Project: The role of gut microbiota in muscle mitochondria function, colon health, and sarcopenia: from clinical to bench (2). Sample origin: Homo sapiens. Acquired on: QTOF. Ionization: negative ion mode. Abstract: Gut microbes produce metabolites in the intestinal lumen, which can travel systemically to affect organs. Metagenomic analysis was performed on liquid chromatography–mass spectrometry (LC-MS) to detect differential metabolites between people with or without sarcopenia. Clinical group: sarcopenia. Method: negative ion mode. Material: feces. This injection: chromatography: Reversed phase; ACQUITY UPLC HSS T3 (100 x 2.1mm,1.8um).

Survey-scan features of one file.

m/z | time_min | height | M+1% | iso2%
343.045 | 6.29 | 3.6e2 | - | -
257.758 | 6.29 | 2.9e2 | - | -
183.103 | 6.30 | 7.9e2 | - | -
441.240 | 6.31 | 1.2e3 | - | -
554.202 | 6.31 | 4.4e2 | - | -
443.239 | 6.32 | 4.3e2 | - | -
715.389 | 6.32 | 4.0e2 | - | -
329.232 | 6.33 | 7.3e2 | - | -
465.285 | 6.34 | 7.3e2 | - | -
415.214 | 6.34 | 6.5e2 | - | -
467.210 | 6.34 | 5.2e2 | - | -
222.829 | 6.34 | 4.4e2 | - | -
589.301 | 6.36 | 6.9e2 | - | -
366.174 | 6.36 | 3.9e2 | - | -
415.142 | 6.37 | 6.5e2 | - | -
567.297 | 6.37 | 3.6e2 | - | -
218.006 | 6.38 | 3.0e2 | - | -
634.887 | 6.38 | 2.4e2 | - | -
487.341 | 6.39 | 3.6e2 | - | -
125.874 | 6.39 | 3.2e2 | - | -
241.144 | 6.39 | 5.8e2 | - | -
114.934 | 6.39 | 2.6e2 | - | -
229.143 | 6.40 | 3.2e2 | - | -
222.831 | 6.41 | 4.9e2 | - | -
195.933 | 6.43 | 9.4e2 | - | -
255.159 | 6.44 | 3.7e2 | - | -
587.285 | 6.44 | 6.8e2 | - | -
317.148 | 6.44 | 5.0e2 | - | -
473.240 | 6.44 | 2.9e2 | - | -
418.324 | 6.44 | 2.8e2 | - | -
373.132 | 6.45 | 5.6e2 | - | -
173.013 | 6.45 | 5.3e2 | - | -
206.974 | 6.45 | 4.5e2 | - | -
199.901 | 6.45 | 2.8e2 | - | -
499.916 | 6.46 | 2.6e2 | - | -
254.948 | 6.47 | 3.7e2 | - | -
363.942 | 6.48 | 3.4e2 | - | -
416.197 | 6.49 | 5.5e2 | - | -
271.191 | 6.49 | 2.7e2 | - | -
200.138 | 6.49 | 2.5e2 | - | -
407.279 | 6.49 | 3.2e2 | - | -
141.128 | 6.50 | 8.7e2 | - | -
517.315 | 6.50 | 7.8e2 | - | -
554.202 | 6.50 | 4.0e2 | - | -
329.232 | 6.51 | 7.0e2 | - | -
415.215 | 6.51 | 4.3e2 | - | -
487.340 | 6.52 | 4.3e2 | - | -
565.282 | 6.53 | 7.9e2 | 41 | -
411.183 | 6.55 | 8.1e2 | - | -
291.159 | 6.55 | 4.8e2 | - | -
182.930 | 6.55 | 3.9e2 | - | -
210.999 | 6.55 | 2.9e2 | - | -
509.285 | 6.56 | 9.5e2 | - | -
227.128 | 6.56 | 3.6e2 | - | -
114.934 | 6.56 | 3.4e2 | - | -
183.139 | 6.56 | 2.3e2 | - | -
404.275 | 6.58 | 6.9e2 | - | -
401.301 | 6.59 | 9.5e2 | - | -
377.257 | 6.59 | 6.9e2 | - | -
199.902 | 6.59 | 3.9e2 | - | -
369.173 | 6.59 | 3.4e2 | - | -
103.977 | 6.59 | 3.2e2 | - | -
270.974 | 6.59 | 3.1e2 | - | -
283.152 | 6.59 | 3.1e2 | - | -
981.014 | 6.59 | 3.1e2 | - | -
634.888 | 6.60 | 2.7e2 | - | -
397.204 | 6.61 | 1.2e3 | - | -
485.220 | 6.61 | 3.8e2 | - | -
326.014 | 6.61 | 3.0e2 | - | -
241.144 | 6.61 | 2.8e2 | - | -
210.949 | 6.62 | 1.1e3 | - | -
552.305 | 6.63 | 3.1e2 | - | -
451.269 | 6.64 | 6.3e2 | - | -
114.934 | 6.64 | 3.5e2 | - | -
218.006 | 6.64 | 3.4e2 | - | -
269.248 | 6.64 | 2.9e2 | - | -
143.991 | 6.66 | 4.0e2 | - | -
637.284 | 6.66 | 3.5e2 | - | -
101.002 | 6.66 | 3.4e2 | - | -
405.263 | 6.67 | 6.9e2 | - | -
206.975 | 6.67 | 3.3e2 | - | -
418.323 | 6.67 | 2.7e2 | - | -
497.346 | 6.68 | 7.8e2 | - | -
554.202 | 6.68 | 3.5e2 | - | -
197.930 | 6.68 | 3.4e2 | - | -
225.025 | 6.69 | 7.2e2 | - | -
473.301 | 6.69 | 4.3e2 | - | -
275.035 | 6.69 | 4.3e2 | - | -
981.015 | 6.69 | 2.7e2 | - | -
179.841 | 6.69 | 2.6e2 | - | -
407.279 | 6.69 | 5.4e2 | - | -
467.209 | 6.71 | 1.1e3 | 33 | -
243.160 | 6.72 | 6.4e2 | - | -
376.187 | 6.72 | 5.8e2 | - | -
198.907 | 6.74 | 6.8e2 | - | -
364.937 | 6.74 | 2.8e2 | - | -
299.005 | 6.74 | 2.2e2 | - | -
271.191 | 6.75 | 2.6e2 | - | -
182.930 | 6.76 | 3.5e2 | - | -
270.974 | 6.77 | 3.1e2 | - | -
269.249 | 6.77 | 3.0e2 | - | -
515.267 | 6.78 | 4.5e2 | - | -
583.265 | 6.78 | 4.1e2 | - | -
520.908 | 6.78 | 3.4e2 | - | -
499.916 | 6.78 | 3.1e2 | - | -
240.924 | 6.78 | 2.5e2 | - | -
211.946 | 6.79 | 1.2e3 | - | -
421.129 | 6.79 | 1.0e3 | - | -
200.137 | 6.79 | 3.4e2 | - | -
417.321 | 6.80 | 1.0e3 | - | -
511.272 | 6.83 | 3.9e2 | - | -
269.248 | 6.83 | 3.1e2 | - | -
554.201 | 6.84 | 3.8e2 | - | -
529.865 | 6.84 | 2.9e2 | - | -
183.139 | 6.85 | 9.0e2 | - | -
329.232 | 6.85 | 7.4e2 | - | -
425.199 | 6.85 | 7.3e2 | - | -
197.962 | 6.85 | 3.4e2 | - | -
389.966 | 6.85 | 3.2e2 | - | -
145.864 | 6.86 | 5.5e2 | - | -
369.174 | 6.87 | 4.3e2 | - | -
539.303 | 6.87 | 4.1e2 | - | -
191.857 | 6.87 | 3.1e2 | - | -
260.946 | 6.87 | 2.8e2 | - | -
568.119 | 6.88 | 9.6e2 | - | -
405.263 | 6.88 | 7.9e2 | - | -
468.256 | 6.88 | 5.8e2 | - | -
472.278 | 6.88 | 4.1e2 | - | -
565.271 | 6.88 | 3.7e2 | - | -
110.984 | 6.88 | 3.3e2 | - | -
520.326 | 6.88 | 3.2e2 | - | -
441.239 | 6.88 | 3.2e2 | - | -
465.237 | 6.89 | 1.1e3 | - | -
570.117 | 6.89 | 9.4e2 | - | -
489.281 | 6.89 | 8.1e2 | - | -
837.546 | 6.89 | 6.1e2 | - | -
527.228 | 6.89 | 5.6e2 | - | -
532.143 | 6.89 | 5.3e2 | - | -
575.323 | 6.89 | 3.8e2 | - | -
505.248 | 6.89 | 3.6e2 | - | -
427.261 | 6.89 | 3.5e2 | - | -
634.888 | 6.89 | 2.7e2 | - | -
311.186 | 6.90 | 4.4e2 | - | -
335.186 | 6.92 | 6.8e2 | - | -
571.292 | 6.93 | 4.9e2 | - | -
269.248 | 6.93 | 3.9e2 | - | -
157.088 | 6.93 | 3.1e2 | - | -
255.159 | 6.93 | 3.1e2 | - | -
187.134 | 6.93 | 4.4e2 | - | -
270.974 | 6.93 | 3.8e2 | - | -
189.861 | 6.93 | 3.2e2 | - | -
530.307 | 6.95 | 5.7e2 | - | -
981.014 | 6.95 | 2.6e2 | - | -
546.272 | 6.96 | 1.0e3 | - | -
484.282 | 6.96 | 9.9e2 | 30 | -
897.616 | 6.96 | 9.0e2 | - | -
506.263 | 6.96 | 8.2e2 | - | -
568.254 | 6.96 | 4.3e2 | - | -
143.991 | 6.96 | 3.8e2 | - | -
548.230 | 6.97 | 7.0e2 | - | -
258.818 | 6.97 | 2.9e2 | - | -
920.553 | 6.98 | 7.4e2 | 54 | -
143.108 | 6.99 | 9.3e2 | - | -
256.822 | 6.99 | 3.2e2 | - | -
222.830 | 7.01 | 4.0e2 | - | -
509.191 | 7.02 | 3.0e2 | - | -
285.207 | 7.02 | 2.7e2 | - | -
629.292 | 7.03 | 4.1e2 | - | -
627.292 | 7.03 | 1.0e3 | - | -
405.263 | 7.03 | 5.4e2 | - | -
239.164 | 7.03 | 4.0e2 | - | -
653.287 | 7.03 | 3.4e2 | - | -
115.921 | 7.03 | 2.6e2 | - | -
210.999 | 7.03 | 2.5e2 | - | -
410.230 | 7.04 | 3.2e2 | - | -
315.126 | 7.05 | 3.4e2 | - | -
100.927 | 7.05 | 2.8e2 | - | -
269.175 | 7.06 | 6.1e2 | - | -
552.124 | 7.07 | 4.5e2 | - | -
269.248 | 7.07 | 4.0e2 | - | -
270.974 | 7.07 | 3.8e2 | - | -
189.860 | 7.07 | 3.6e2 | - | -
135.895 | 7.07 | 2.9e2 | - | -
427.214 | 7.08 | 4.4e2 | - | -
473.286 | 7.08 | 3.2e2 | - | -
449.242 | 7.08 | 3.0e2 | - | -
222.832 | 7.10 | 3.6e2 | - | -
220.845 | 7.11 | 3.2e2 | - | -
327.217 | 7.13 | 4.1e2 | - | -
768.862 | 7.14 | 3.0e2 | - | -
533.281 | 7.15 | 5.6e2 | - | -
173.013 | 7.15 | 4.1e2 | - | -
410.230 | 7.16 | 5.4e2 | - | -
613.298 | 7.16 | 4.9e2 | - | -
155.865 | 7.17 | 7.9e2 | - | -
652.296 | 7.17 | 7.0e2 | - | -
487.235 | 7.17 | 6.0e2 | - | -
653.288 | 7.17 | 4.1e2 | - | -
671.289 | 7.17 | 3.8e2 | - | -
689.283 | 7.17 | 3.5e2 | - | -
